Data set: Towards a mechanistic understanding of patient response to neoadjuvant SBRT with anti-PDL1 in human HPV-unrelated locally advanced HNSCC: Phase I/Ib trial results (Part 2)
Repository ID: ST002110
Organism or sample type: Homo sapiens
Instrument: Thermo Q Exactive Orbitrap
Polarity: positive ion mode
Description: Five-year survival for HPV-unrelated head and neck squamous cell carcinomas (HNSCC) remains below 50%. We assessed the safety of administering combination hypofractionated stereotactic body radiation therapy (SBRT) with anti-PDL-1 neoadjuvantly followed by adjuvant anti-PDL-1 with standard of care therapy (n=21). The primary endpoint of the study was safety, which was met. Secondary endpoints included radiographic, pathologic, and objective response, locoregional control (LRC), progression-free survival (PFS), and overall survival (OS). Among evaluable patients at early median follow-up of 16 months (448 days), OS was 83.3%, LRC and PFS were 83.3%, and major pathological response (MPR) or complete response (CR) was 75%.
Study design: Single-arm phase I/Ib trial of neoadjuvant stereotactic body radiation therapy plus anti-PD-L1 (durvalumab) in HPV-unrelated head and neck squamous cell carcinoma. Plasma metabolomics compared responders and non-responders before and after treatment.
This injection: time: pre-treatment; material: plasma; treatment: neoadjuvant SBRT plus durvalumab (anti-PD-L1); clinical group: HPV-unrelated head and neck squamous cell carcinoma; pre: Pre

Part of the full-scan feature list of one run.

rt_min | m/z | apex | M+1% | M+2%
0.66 | 272.794 | 1.7e6 | - | -
0.66 | 176.103 | 1.5e6 | - | -
0.66 | 180.904 | 1.4e6 | - | -
0.66 | 148.004 | 1.4e6 | - | -
0.66 | 198.085 | 1.4e6 | - | -
0.66 | 164.029 | 1.3e6 | - | -
0.66 | 221.042 | 1.1e6 | - | -
0.66 | 192.024 | 1.1e6 | - | -
0.66 | 212.839 | 1.0e6 | - | -
0.66 | 106.050 | 9.9e5 | - | -
0.66 | 214.836 | 9.7e5 | - | -
0.66 | 185.032 | 8.6e5 | - | -
0.66 | 84.044 | 7.5e5 | - | -
0.66 | 154.880 | 6.7e5 | - | -
0.66 | 214.006 | 6.3e5 | - | -
0.66 | 222.888 | 6.0e5 | - | -
0.66 | 185.960 | 5.8e5 | - | -
0.66 | 102.055 | 5.8e5 | - | -
0.66 | 133.061 | 5.0e5 | - | -
0.66 | 163.110 | 4.9e5 | - | -
0.66 | 220.067 | 4.7e5 | - | -
0.66 | 170.042 | 4.6e5 | - | -
0.67 | 118.086 | 9.4e7 | 6 | -
0.67 | 203.052 | 2.1e7 | 6 | -
0.67 | 114.066 | 2.0e7 | 4 | -
0.67 | 205.068 | 9.5e6 | 5 | -
0.67 | 76.076 | 3.4e6 | - | -
0.67 | 80.049 | 3.4e6 | - | -
0.67 | 142.948 | 2.4e6 | - | -
0.67 | 126.022 | 1.8e6 | - | -
0.67 | 383.115 | 1.3e6 | - | -
0.67 | 136.048 | 1.2e6 | - | -
0.67 | 261.011 | 1.1e6 | - | -
0.67 | 318.969 | 1.1e6 | - | -
0.67 | 244.079 | 7.7e5 | - | -
0.67 | 323.011 | 7.0e5 | - | -
0.67 | 263.026 | 5.7e5 | - | -
0.67 | 365.105 | 4.9e5 | - | -
0.67 | 94.065 | 4.6e5 | - | -
0.67 | 132.077 | 1.2e7 | 4 | -
